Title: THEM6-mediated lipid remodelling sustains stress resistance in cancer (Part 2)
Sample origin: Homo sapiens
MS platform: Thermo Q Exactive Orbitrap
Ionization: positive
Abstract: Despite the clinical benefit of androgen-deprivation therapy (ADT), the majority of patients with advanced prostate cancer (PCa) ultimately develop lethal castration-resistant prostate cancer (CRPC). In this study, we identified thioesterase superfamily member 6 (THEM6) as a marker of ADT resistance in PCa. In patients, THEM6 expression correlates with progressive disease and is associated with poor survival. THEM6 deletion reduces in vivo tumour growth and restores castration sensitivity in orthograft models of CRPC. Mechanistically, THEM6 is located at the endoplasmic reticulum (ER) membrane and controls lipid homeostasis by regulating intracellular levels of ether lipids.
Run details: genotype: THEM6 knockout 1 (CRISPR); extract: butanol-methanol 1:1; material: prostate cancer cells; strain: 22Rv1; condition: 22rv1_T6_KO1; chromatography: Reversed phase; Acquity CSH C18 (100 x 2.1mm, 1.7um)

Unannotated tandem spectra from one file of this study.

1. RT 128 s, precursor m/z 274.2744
- 76.1810 (1)
- 96.7785 (1)
- 274.2741 (100)

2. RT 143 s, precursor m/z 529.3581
- 120.9516 (2)
- 122.0713 (100)
- 129.0537 (2)
- 171.8513 (2)
- 186.1913 (2)
- 244.8014 (2)
- 408.2918 (22)

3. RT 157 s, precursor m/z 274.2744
- 56.9226 (1)
- 211.7681 (1)
- 274.2740 (100)

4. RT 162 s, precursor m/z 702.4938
- 61.9213 (71)
- 71.0459 (64)
- 87.9655 (69)
- 90.1153 (75)
- 124.9825 (81)
- 203.1032 (100)
- 250.8439 (73)
- 417.2421 (90)
- 526.9725 (93)

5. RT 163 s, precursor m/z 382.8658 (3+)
- 91.3749 (2)
- 137.4930 (2)
- 142.9484 (12)
- 164.9300 (70)
- 195.7496 (2)
- 244.8968 (4)
- 262.9063 (25)
- 266.8779 (46)
- 284.8889 (100)
- 297.9726 (2)
- 346.8427 (4)
- 358.4723 (2)
- 364.8543 (3)
- 535.1534 (2)

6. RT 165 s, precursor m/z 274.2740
- 91.3750 (1)
- 259.4839 (1)
- 264.4512 (1)
- 274.2740 (100)

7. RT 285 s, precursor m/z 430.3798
- 52.0013 (1)
- 164.0834 (12)
- 165.0907 (29)
- 205.1221 (8)
- 233.0286 (2)
- 234.9077 (4)
- 248.7633 (2)
- 252.9183 (16)
- 270.9297 (3)
- 276.9502 (2)
- 311.2933 (4)
- 332.8839 (8)
- 415.8759 (2)
- 430.3810 (100)

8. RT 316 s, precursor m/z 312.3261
- 84.0136 (2)
- 88.0757 (2)
- 139.0502 (2)
- 182.1630 (2)
- 194.8170 (2)
- 285.1891 (2)
- 312.3260 (100)

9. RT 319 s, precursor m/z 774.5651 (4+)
- 298.0639 (14)
- 335.0479 (18)
- 418.2703 (17)
- 774.5714 (100)
- 1826.1001 (26)

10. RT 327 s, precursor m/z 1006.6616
- 86.9734 (20)
- 321.1332 (81)
- 344.2542 (22)
- 377.1949 (77)
- 415.1740 (43)
- 471.2329 (25)
- 487.1965 (91)
- 543.2573 (34)
- 635.2444 (100)
- 653.2559 (98)
- 691.3079 (42)
- 709.3247 (30)

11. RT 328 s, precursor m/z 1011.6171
- 148.1637 (2)
- 195.1439 (2)
- 301.9730 (2)
- 445.7916 (2)
- 617.6946 (3)
- 657.1526 (2)
- 767.1485 (2)
- 847.5686 (3)
- 955.3071 (3)
- 980.8369 (4)
- 1011.6179 (100)

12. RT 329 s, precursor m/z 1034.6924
- 75.0201 (84)
- 106.8453 (81)
- 120.1007 (77)
- 524.9707 (100)
- 910.6896 (97)
